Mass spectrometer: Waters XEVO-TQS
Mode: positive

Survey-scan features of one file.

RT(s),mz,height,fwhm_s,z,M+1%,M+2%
51,88.344,2.3e6,19,-,-,-
51,97.182,2.2e6,10,-,-,-
51,101.152,2.1e6,13,-,-,-
51,130.292,2.0e6,8,-,-,-
51,84.565,2.0e6,13,-,-,-
52,60.548,2.7e6,30,-,-,-
52,171.213,2.6e6,19,-,-,-
52,142.523,2.5e6,15,-,-,-
52,165.834,2.2e6,11,-,-,-
53,115.562,3.2e6,16,-,-,-
53,155.780,2.7e6,7,-,-,-
53,143.804,2.7e6,16,-,-,-
53,166.026,2.7e6,9,-,-,-
53,85.333,2.2e6,18,-,-,-
53,100.192,1.9e6,6,-,-,-
54,143.996,3.4e6,11,-,-,-
54,88.087,3.0e6,41,-,-,-
54,132.213,3.0e6,8,-,-,-
54,199.454,2.7e6,24,-,-,-
54,97.502,2.6e6,17,-,-,-
54,219.241,2.6e6,12,-,-,-
54,84.629,2.6e6,5,-,-,-
54,74.830,2.5e6,6,-,-,-
54,219.113,2.0e6,4,-,-,-
55,159.366,3.2e6,22,-,-,-
55,115.626,2.8e6,15,-,-,-
55,156.804,2.6e6,10,-,-,-
55,138.873,2.1e6,8,-,-,-
55,86.166,2.0e6,8,-,-,-
55,118.444,1.8e6,7,-,-,-
56,149.312,3.3e6,20,-,-,-
56,143.676,3.2e6,29,-,-,-
56,127.602,3.2e6,8,-,-,-
56,143.292,3.1e6,32,-,-,-
56,126.001,2.4e6,13,-,-,-
56,175.120,2.2e6,7,-,-,-
56,132.917,1.9e6,14,-,-,-
57,171.149,3.1e6,14,-,-,-
57,142.459,2.7e6,9,-,-,-
57,97.118,2.5e6,22,-,-,-
57,132.021,2.5e6,8,-,-,-
57,165.514,2.4e6,16,-,-,-
57,96.733,2.3e6,7,-,-,-
57,139.065,2.0e6,6,-,-,-
58,133.750,3.5e6,14,-,-,-
58,180.435,2.8e6,20,-,-,-
58,99.359,2.8e6,29,-,-,-
58,183.124,2.5e6,8,-,-,-
58,112.808,2.3e6,9,-,-,-
58,170.957,2.0e6,8,-,-,-
58,99.807,2.0e6,5,-,-,-
58,70.155,1.9e6,5,-,-,-
59,133.942,2.6e6,45,-,-,-
59,167.115,2.5e6,16,-,-,-
59,219.305,2.1e6,13,-,-,-
59,155.716,2.0e6,8,-,-,-
60,177.425,2.9e6,25,-,-,-
60,100.256,2.6e6,10,-,-,-
60,87.639,2.5e6,8,-,-,-
60,96.797,2.3e6,7,-,-,-
60,183.060,2.1e6,14,-,-,-
60,101.024,2.0e6,17,-,-,-
60,183.316,2.0e6,7,-,-,-
60,162.184,1.8e6,6,-,-,-
60,129.139,1.8e6,6,-,-,-
61,184.469,3.1e6,17,-,-,-
61,133.814,2.8e6,7,-,-,-
61,165.962,2.6e6,16,-,-,-
61,165.578,2.5e6,9,-,-,-
61,113.256,1.9e6,8,-,-,-
62,278.666,3.7e6,44,-,-,-
62,87.959,3.5e6,79,-,-,-
62,218.857,3.4e6,13,-,-,-
62,140.538,2.7e6,14,-,-,-
62,73.485,2.7e6,15,-,-,-
62,145.405,2.3e6,15,-,-,-
62,88.215,2.1e6,6,-,-,-
62,113.192,2.0e6,8,-,-,-
63,142.651,3.6e6,29,-,-,-
63,198.622,3.0e6,11,-,-,-
63,149.248,2.9e6,49,-,-,-
63,183.188,2.4e6,22,-,-,-
63,198.686,2.2e6,9,-,-,-
63,134.070,2.2e6,7,-,-,-
63,179.154,2.2e6,12,-,-,-
63,160.262,1.9e6,8,-,-,-
64,218.793,2.9e6,6,-,-,-
64,69.642,2.4e6,8,-,-,-
65,74.382,3.7e6,40,-,-,-
65,167.051,2.6e6,5,-,-,-
65,185.046,2.3e6,13,-,-,-
65,85.333,1.8e6,8,-,-,-
66,199.262,3.5e6,13,-,-,-
66,219.177,2.4e6,16,-,-,-
67,159.814,2.7e6,11,-,-,-
67,160.070,2.7e6,9,-,-,-
67,143.612,2.4e6,12,-,-,-
67,162.248,2.2e6,8,-,-,-
68,131.700,3.4e6,9,-,-,-
68,165.450,3.2e6,23,-,-,-
68,56.001,3.1e6,35,-,-,-
68,144.124,2.7e6,37,-,-,-
68,156.612,2.6e6,5,-,-,-
69,156.868,3.1e6,13,-,-,-
69,279.434,2.5e6,14,-,-,-
70,69.899,2.4e6,11,-,-,-
70,85.910,2.2e6,4,-,-,-
71,127.730,4.4e6,43,-,-,-
71,87.767,4.3e6,21,-,-,-
71,139.001,2.9e6,14,-,-,-
71,70.091,2.8e6,7,-,-,-
71,75.022,2.6e6,12,-,-,-
71,138.873,2.6e6,19,-,-,-
71,134.006,2.5e6,8,-,-,-
71,138.553,2.3e6,18,-,-,-
71,96.797,2.3e6,13,-,-,-
71,83.989,2.2e6,11,-,-,-
71,69.578,2.0e6,7,-,-,-
71,143.356,2.0e6,11,-,-,-
71,160.198,1.9e6,10,-,-,-
72,74.062,7.4e6,23,-,-,-
72,131.252,7.3e6,9,-,-,-
72,131.380,6.1e6,5,-,-,-
72,113.128,5.5e6,9,-,-,-
72,112.744,4.6e6,14,-,-,-
72,113.320,4.4e6,9,-,-,-
72,113.192,4.0e6,10,-,-,-
72,112.680,4.0e6,8,-,-,-
72,121.582,3.9e6,7,-,-,-
72,132.213,3.3e6,16,-,-,-
72,84.629,3.2e6,22,-,-,-
72,100.128,3.2e6,11,-,-,-
72,157.125,3.0e6,12,-,-,-
72,112.872,3.0e6,20,-,-,-
72,55.616,2.8e6,12,-,-,-
72,99.871,2.8e6,15,-,-,-
72,126.129,2.7e6,12,-,-,-
72,113.256,2.7e6,16,-,-,-
72,132.341,2.7e6,12,-,-,-
72,113.384,2.6e6,8,-,-,-
72,84.181,2.6e6,9,-,-,-
72,101.857,2.6e6,17,-,-,-
72,149.312,2.5e6,5,-,-,-
72,127.089,2.4e6,8,-,-,-
72,129.203,2.2e6,20,-,-,-
72,99.679,2.1e6,6,-,-,-
72,170.893,2.0e6,9,-,-,-
73,130.676,7.1e6,7,-,-,-
73,131.316,5.8e6,9,-,-,-
73,130.612,5.6e6,10,-,-,-
73,129.843,4.6e6,11,-,-,-
73,113.000,4.4e6,45,-,-,-
73,129.907,4.3e6,7,-,-,-
73,127.666,4.1e6,30,-,-,-
73,110.567,4.1e6,52,-,-,-
73,131.764,3.9e6,14,-,-,-
73,115.562,2.9e6,12,-,-,-
73,128.690,2.8e6,11,-,-,-
73,125.873,2.6e6,16,-,-,-
73,156.676,2.5e6,5,-,-,-
73,132.981,2.3e6,10,-,-,-
74,130.548,5.1e6,11,-,-,-
74,55.745,5.0e6,5,-,-,-
74,129.971,4.8e6,9,-,-,-
74,130.163,4.7e6,13,-,-,-
74,112.808,4.3e6,16,-,-,-
74,129.715,4.1e6,14,-,-,-
74,85.141,3.7e6,10,-,-,-
74,84.757,3.5e6,62,-,-,-
74,113.064,3.5e6,24,-,-,-
74,132.021,3.5e6,8,-,-,-
74,130.035,3.4e6,26,-,-,-
74,56.065,3.1e6,77,-,-,-
74,121.198,3.1e6,11,-,-,-
74,132.277,3.0e6,13,-,-,-
74,126.257,2.7e6,23,-,-,-
74,138.617,2.5e6,15,-,-,-
74,101.152,2.4e6,14,-,-,-
74,101.921,2.4e6,8,-,-,-
74,102.113,2.3e6,13,-,-,-
74,102.241,1.9e6,12,-,-,-
75,117.803,6.3e6,15,-,-,-
75,149.184,4.4e6,65,-,-,-
75,122.350,3.7e6,42,-,-,-
75,55.809,3.5e6,12,-,-,-
75,130.099,3.4e6,7,-,-,-
75,84.821,3.4e6,61,-,-,-
75,85.205,3.4e6,64,-,-,-
75,118.444,3.3e6,7,-,-,-
75,144.060,3.3e6,28,-,-,-
75,138.937,3.2e6,17,-,-,-
75,131.957,3.2e6,13,-,-,-
75,143.804,3.1e6,7,-,-,-
75,85.077,3.1e6,9,-,-,-
75,129.779,3.0e6,12,-,-,-
75,55.873,3.0e6,32,-,-,-
75,87.639,3.0e6,8,-,-,-
75,129.075,2.9e6,12,-,-,-
75,130.292,2.8e6,13,-,-,-
75,100.320,2.8e6,7,-,-,-
